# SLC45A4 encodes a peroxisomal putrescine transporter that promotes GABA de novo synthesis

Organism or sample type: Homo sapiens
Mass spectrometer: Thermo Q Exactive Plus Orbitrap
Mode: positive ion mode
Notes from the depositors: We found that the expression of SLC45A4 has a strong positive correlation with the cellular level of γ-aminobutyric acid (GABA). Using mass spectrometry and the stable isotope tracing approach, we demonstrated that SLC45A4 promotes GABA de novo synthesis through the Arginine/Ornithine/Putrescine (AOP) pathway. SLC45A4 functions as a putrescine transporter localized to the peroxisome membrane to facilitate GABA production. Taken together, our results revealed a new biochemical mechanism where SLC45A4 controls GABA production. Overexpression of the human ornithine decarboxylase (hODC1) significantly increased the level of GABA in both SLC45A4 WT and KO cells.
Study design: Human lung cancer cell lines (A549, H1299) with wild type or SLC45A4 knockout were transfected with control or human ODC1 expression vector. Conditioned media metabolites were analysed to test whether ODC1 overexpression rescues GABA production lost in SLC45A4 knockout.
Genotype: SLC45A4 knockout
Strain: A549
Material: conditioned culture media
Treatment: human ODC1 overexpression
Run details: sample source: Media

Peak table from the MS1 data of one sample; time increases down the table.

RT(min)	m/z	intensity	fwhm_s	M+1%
3.90	589.961	8.1e4	1	-
3.90	204.994	7.9e4	28	-
3.90	574.938	5.8e4	1	-
3.90	399.178	4.7e4	25	-
3.93	258.030	4.4e4	23	-
3.95	550.915	2.8e5	4	21
3.95	612.939	2.8e5	2	32
3.95	478.860	2.3e5	2	-
3.95	593.937	2.3e5	2	-
3.95	567.942	2.0e5	4	-
3.95	573.912	1.6e5	2	-
3.95	586.963	1.6e5	2	-
3.95	495.868	1.5e5	2	-
3.95	574.913	1.5e5	2	-
3.95	512.895	1.4e5	2	-
3.95	657.944	1.3e5	2	-
3.95	668.822	1.1e5	2	-
3.95	577.872	1.1e5	2	-
3.95	533.888	8.8e4	2	-
3.95	617.887	7.0e4	2	-
3.95	553.894	5.9e4	3	-
3.95	496.304	5.5e4	78	-
3.95	392.288	4.2e4	20	-
3.95	256.014	1.1e5	4	-
3.95	200.237	4.3e4	109	-
3.96	227.991	5.5e4	28	-
3.96	606.871	4.4e4	18	-
3.97	176.139	1.6e5	8	-
3.97	201.976	4.1e4	9	-
3.98	401.207	1.5e5	7	28
3.98	335.181	5.5e4	10	-
3.98	581.918	2.8e5	2	-
3.98	173.129	1.2e5	12	-
3.98	598.943	1.1e5	2	-
3.98	521.867	6.4e4	5	-
3.98	289.069	5.3e4	10	-
3.98	482.405	4.5e4	86	-
3.98	94.066	4.4e4	18	-
3.98	358.162	4.2e4	12	-
3.99	248.043	5.5e4	13	-
3.99	415.278	4.5e4	22	-
3.99	127.123	4.4e4	44	-
4.00	289.293	4.4e4	15	-
4.02	378.129	5.2e4	15	-
4.02	493.320	4.6e4	10	-
4.03	133.099	6.9e4	15	-
4.04	132.150	5.7e4	9	-
4.04	363.118	5.3e4	16	-
4.04	492.317	1.8e5	12	-
4.07	132.151	4.6e4	10	-
4.07	474.249	4.2e4	7	-
4.08	115.062	1.9e5	7	-
4.09	302.196	6.7e4	8	-
4.11	420.270	7.1e4	7	-
4.12	250.165	9.4e4	8	-
4.12	448.265	8.5e4	6	-
4.12	581.919	7.7e4	1	-
4.12	580.909	5.5e4	2	-
4.13	406.280	1.9e5	31	20
4.13	89.048	1.2e5	6	-
4.14	322.186	4.5e4	29	-
4.15	242.100	6.0e4	27	-
4.15	430.197	4.4e4	4	-
4.15	459.304	4.0e4	3	-
4.16	526.874	2.5e5	3	-
4.16	538.895	2.0e5	3	-
4.16	612.943	1.4e5	3	-
4.16	595.934	1.3e5	4	-
4.16	598.909	1.1e5	3	-
4.16	581.918	9.8e4	3	-
4.16	643.928	9.0e4	2	-
4.16	584.895	8.9e4	3	-
4.16	581.898	8.7e4	5	-
4.16	120.104	5.5e4	4	-
4.16	512.859	5.0e4	11	-
4.17	322.213	4.0e4	16	-
4.18	558.919	2.0e5	3	22
4.18	543.901	2.0e5	3	-
4.18	601.924	1.2e5	3	-
4.18	595.913	1.0e5	3	-
4.18	521.867	6.7e4	9	-
4.18	527.876	4.9e4	2	-
4.18	345.231	4.1e4	103	-
4.19	121.125	7.9e4	6	-
4.19	147.118	5.3e4	6	-
4.19	400.254	4.0e4	6	-
4.20	166.098	7.0e4	99	-
4.21	399.178	1.2e5	44	-
4.21	128.954	7.3e4	31	-
4.21	262.113	6.1e4	25	-
4.21	317.209	5.7e4	24	-
4.21	243.064	4.4e4	3	-
4.21	341.252	4.4e4	26	-
4.21	148.114	2.2e5	6	-
4.21	366.139	1.1e5	20	-
4.21	385.210	9.4e4	30	-
4.21	100.051	6.0e4	25	-
4.21	204.102	4.7e4	46	-
4.21	116.046	4.0e4	19	-
4.22	298.186	9.5e4	7	-
4.22	393.265	5.7e4	48	-
4.22	121.040	5.1e4	72	-
4.23	324.274	4.9e4	5	-
4.24	208.118	4.1e4	5	-
4.24	138.066	5.3e4	116	-
4.25	569.880	1.6e5	10	17
4.25	572.892	5.1e4	11	-
4.25	598.928	5.0e4	4	-
4.25	227.991	4.8e4	16	-
4.25	555.864	4.7e4	2	-
4.25	586.907	2.0e5	10	-
4.25	446.260	5.8e4	17	-
4.25	509.846	5.1e4	11	-
4.25	142.123	4.0e4	15	-
4.26	629.912	4.7e4	6	-
4.26	145.097	4.0e4	20	-
4.27	239.089	1.0e5	29	-
4.27	183.113	4.2e4	48	-
4.27	584.858	4.1e4	9	-
4.28	300.113	5.5e4	26	-
4.28	116.082	4.1e4	6	-
4.29	90.092	1.3e5	33	-
4.30	393.298	1.2e5	27	-
4.32	243.083	4.0e4	3	-
4.32	172.058	8.6e4	26	-
4.33	101.071	2.0e5	20	-
4.33	106.087	1.6e5	44	-
4.33	402.233	7.6e4	29	-
4.34	392.264	1.1e5	35	-
4.34	244.263	5.7e4	80	-
4.34	256.263	4.5e4	89	-
4.36	111.067	8.1e4	28	-
4.36	107.071	6.4e4	244	-
4.36	284.295	4.2e4	5	-
4.37	257.099	2.3e5	38	-
4.37	265.177	8.1e4	154	-
4.37	163.983	4.6e4	17	-
4.37	323.197	4.2e4	19	-
4.38	146.165	6.3e4	26	-
4.39	99.056	7.3e4	191	-
4.40	221.139	1.0e5	26	-
4.40	179.128	4.4e4	40	-
4.41	358.207	1.4e5	28	-
4.41	378.129	4.7e4	16	-
4.41	203.934	4.6e4	68	-
4.41	408.223	4.1e4	8	-
4.41	191.128	4.1e4	12	-
4.42	182.139	4.7e4	36	-
4.43	130.061	5.1e4	63	-
4.44	172.097	4.7e4	78	-
4.45	102.067	2.6e5	126	-
4.45	214.253	4.3e4	7	-
4.46	245.095	8.4e4	13	-
4.47	177.038	7.2e4	25	-
4.47	86.061	6.0e4	167	-
4.47	363.117	5.0e4	20	-
4.47	176.066	4.9e4	12	-
4.47	157.083	4.7e4	24	-
4.47	446.217	4.5e4	12	-
4.47	289.293	4.2e4	18	-
4.47	202.084	2.5e5	71	-
4.48	100.087	6.3e4	49	-
4.48	332.183	5.0e4	28	-
4.48	120.102	8.6e4	11	-
4.48	168.077	5.7e4	15	-
4.48	88.040	5.3e4	50	-
4.48	207.124	4.3e4	37	-
4.49	235.154	6.8e4	44	-
4.49	306.264	5.8e4	28	-
4.49	132.055	6.8e4	4	-
4.49	474.249	6.4e4	12	-
4.49	167.118	5.0e4	137	-
4.49	441.297	4.5e4	16	-
4.49	103.132	4.4e4	37	-
4.49	220.044	4.3e4	9	-
4.50	156.138	1.3e5	38	-
4.50	167.013	1.0e5	21	-
4.50	203.223	6.9e4	17	-
4.50	192.138	6.0e4	44	-
4.50	134.109	4.8e4	14	-
4.50	183.077	4.7e4	40	-
4.50	177.112	4.6e4	111	-
4.50	280.175	4.5e4	10	-
4.50	322.213	4.1e4	38	-
4.50	252.181	4.1e4	27	-
4.51	314.181	2.6e5	17	13
4.51	239.128	2.6e5	37	-
4.51	217.107	1.6e5	37	-
4.51	192.123	1.1e5	11	-
4.51	207.159	9.5e4	37	-
4.51	219.110	8.9e4	28	-
4.51	101.060	6.7e4	39	-
4.51	224.186	6.2e4	113	-
4.51	245.063	5.0e4	11	-
4.51	158.190	4.6e4	22	-
4.51	115.095	3.9e4	25	-
4.51	134.118	1.3e5	5	-
4.51	164.079	7.6e4	29	-
4.51	198.185	6.1e4	44	-
4.51	157.170	5.0e4	46	-
4.51	123.117	4.5e4	25	-
4.51	253.191	4.1e4	27	-
4.51	184.986	4.1e4	12	-
4.52	158.118	9.4e4	21	-
4.52	75.100	5.1e4	189	-
4.52	84.056	4.9e4	54	-
4.52	168.138	4.3e4	18	-
4.52	512.859	4.2e4	5	-
4.52	172.133	4.1e4	30	-
4.52	156.102	5.0e4	59	-
4.52	198.113	4.6e4	10	-
4.52	222.149	4.6e4	40	-
4.52	247.154	4.4e4	16	-
4.52	267.172	4.3e4	33	-
4.52	256.154	4.2e4	22	-
4.53	226.144	6.8e4	37	-
4.53	141.066	6.1e4	59	-
4.53	126.066	5.3e4	37	-
4.53	247.227	5.3e4	42	-
4.53	129.018	4.9e4	52	-
4.53	146.081	4.0e4	24	-
4.53	203.091	7.0e4	36	-
4.53	205.033	5.7e4	34	-
4.53	123.081	5.4e4	21	-
4.53	264.144	5.3e4	56	-
4.53	284.185	5.0e4	53	-
4.53	209.129	5.0e4	44	-
4.53	293.196	4.7e4	88	-
4.53	210.185	4.3e4	24	-
4.53	415.278	4.1e4	9	-
4.54	133.099	9.5e4	16	-
4.54	156.088	9.3e4	35	-
4.54	115.076	6.4e4	32	-
4.54	184.133	4.8e4	56	-
4.54	191.091	4.5e4	49	-
4.54	392.288	4.5e4	3	-
4.54	167.107	4.4e4	28	-
4.54	182.102	4.2e4	10	-
4.55	226.180	1.7e5	34	-
4.55	200.128	1.0e5	49	-
4.55	264.253	5.0e4	45	-
4.55	198.149	4.6e4	38	-
4.55	278.211	4.4e4	24	-
4.55	130.123	4.3e4	5	-
4.55	188.092	4.1e4	19	-
4.55	315.123	1.9e5	34	-
4.55	371.316	1.4e5	15	-
4.55	259.154	1.2e5	18	-
4.55	388.342	1.1e5	12	-
4.55	188.128	5.8e4	42	-
4.55	323.197	4.5e4	27	-
4.55	224.149	4.4e4	222	-
4.56	135.003	1.2e5	6	-
4.56	105.034	1.0e5	34	-
4.56	372.223	9.5e4	19	-
4.56	235.118	9.2e4	11	-
4.56	419.315	7.5e4	12	-
4.56	244.998	6.7e4	6	-
4.56	243.083	5.5e4	53	-
4.56	680.480	4.8e4	11	-
4.56	267.144	4.0e4	21	-
4.56	267.195	5.7e4	28	-
4.56	185.081	5.7e4	21	-
4.56	153.102	5.1e4	150	-
4.56	221.092	4.9e4	5	-
4.56	240.131	4.2e4	21	-
4.56	272.258	4.0e4	3	-
4.56	128.071	4.0e4	14	-
4.57	148.097	1.3e5	43	-
4.57	243.064	4.9e4	38	-
4.57	119.086	4.7e4	172	-
4.57	186.113	4.7e4	51	-
4.57	562.845	4.1e4	4	-
4.57	174.149	4.7e4	33	-
4.57	93.022	4.7e4	41	-
4.58	379.070	1.1e5	9	-
4.58	179.118	5.5e4	39	-
4.58	488.395	4.9e4	7	-
4.58	116.046	4.5e4	82	-
4.58	200.237	4.0e4	33	-
4.58	206.129	5.4e4	50	-
4.58	174.113	4.8e4	52	-
4.58	140.045	4.7e4	101	-
4.60	181.134	5.5e4	66	-
4.60	584.858	5.5e4	7	-
4.60	218.139	4.6e4	9	-
4.61	541.891	1.0e5	10	-
4.61	95.024	4.3e4	62	-
4.61	289.100	7.0e4	7	-
4.61	570.939	6.4e4	11	-
4.61	160.097	6.0e4	19	-
4.61	202.144	5.6e4	42	-
4.61	400.254	5.4e4	19	-
4.61	120.056	5.0e4	196	-
4.61	316.126	4.1e4	10	-
4.62	225.196	4.0e4	62	-
4.62	307.111	4.3e4	3	-
4.63	297.217	1.1e5	35	-
4.63	185.129	4.9e4	58	-
4.63	369.223	4.3e4	30	-
4.64	576.910	1.1e5	9	-
4.64	595.934	7.6e4	4	-
4.64	597.912	2.0e5	10	-
4.64	614.938	1.7e5	9	-
4.64	535.883	1.5e5	9	-
4.64	588.958	9.2e4	7	-
4.64	581.918	4.5e4	4	-
4.66	120.102	4.3e4	14	-
4.66	222.113	4.3e4	63	-
4.66	127.123	4.1e4	32	-
4.68	615.940	4.0e4	3	-
4.69	148.043	1.1e5	16	-
4.69	299.110	2.0e5	19	-
4.70	151.062	2.6e5	16	-
4.72	187.058	1.2e5	18	-
4.73	152.054	2.0e5	16	-
4.74	220.118	2.0e5	11	-
4.74	104.053	2.0e5	15	-
4.74	226.128	1.9e5	12	-
4.74	242.100	1.5e5	10	-
4.75	146.118	1.1e5	17	-
4.76	102.038	1.3e5	17	-
4.76	397.080	9.0e4	11	-
4.77	401.207	1.4e5	58	-
4.78	133.983	2.0e5	24	-
4.78	335.181	6.1e4	59	-
4.79	309.127	7.7e4	8	-
4.79	307.111	1.1e5	8	-
4.81	160.043	4.8e4	15	-
4.84	144.102	1.8e5	14	-
4.84	145.134	6.4e4	17	-
4.88	279.074	6.2e4	48	-
4.88	259.105	5.4e4	41	-
4.88	230.989	1.1e5	84	-
4.90	249.049	1.4e5	46	-
4.90	177.135	4.1e4	7	-
4.94	232.023	6.4e4	50	-
4.95	138.068	4.2e4	2	-
4.96	540.890	1.8e5	4	-
4.96	574.912	5.7e4	3	-
4.96	600.922	5.7e4	4	-
4.96	583.896	5.7e4	4	-
4.96	555.890	4.8e4	3	-
4.96	612.941	4.4e4	3	-
4.98	94.066	5.1e4	67	-
4.98	138.067	4.4e4	19	-
4.99	576.910	1.6e5	5	-
4.99	556.909	1.5e5	5	-
4.99	557.916	1.5e5	5	-
4.99	573.935	1.1e5	5	-
4.99	595.935	9.2e4	4	-
4.99	539.882	5.0e4	4	-
4.99	523.863	4.9e4	4	-
4.99	591.938	4.8e4	3	-
4.99	619.882	4.4e4	3	-
4.99	580.909	4.2e4	4	-
5.05	614.938	2.7e5	2	21
5.05	535.883	2.0e5	3	-
5.05	576.910	1.6e5	2	-
5.05	619.882	5.5e4	5	-
5.05	550.915	5.1e4	5	-
5.05	612.941	4.8e4	2	-
5.05	240.028	4.4e4	18	-
5.06	588.959	8.5e4	2	-
5.06	265.177	7.5e4	15	-
5.08	247.034	9.6e4	43	-
5.11	289.293	4.5e4	40	-
5.11	158.096	4.3e4	40	-
5.13	287.100	4.5e4	38	-
5.13	165.076	4.1e4	5	-
5.13	227.991	7.2e4	8	-
5.13	209.173	5.0e4	112	-
5.13	301.056	4.2e4	35	-
5.14	133.983	1.6e5	8	-
5.14	269.016	1.2e5	104	-
5.15	206.067	5.2e4	62	-
5.16	402.117	5.8e4	45	-
5.17	163.983	4.3e4	42	-
5.17	254.005	1.5e5	86	-
5.17	123.044	1.1e5	16	-
5.17	264.060	8.4e4	44	-
5.17	232.047	5.2e4	59	-
5.17	147.044	5.1e4	17	-
5.17	326.217	4.8e4	15	-
5.18	304.285	6.3e4	32	-
5.20	91.055	5.4e4	19	-
5.20	200.201	4.8e4	34	-
5.22	230.248	6.1e4	19	-
5.22	327.141	5.9e4	12	-
5.22	268.175	5.4e4	38	-
5.22	123.081	4.1e4	20	-
5.22	182.978	1.9e5	90	-
5.22	138.055	1.3e5	15	-
5.22	393.264	7.9e4	6	-
5.22	160.062	6.9e4	13	-
5.22	228.196	5.6e4	48	-
5.23	215.125	2.6e5	57	-
5.23	203.068	1.2e5	49	-
5.23	460.312	7.7e4	9	-
5.23	205.147	7.5e4	14	-
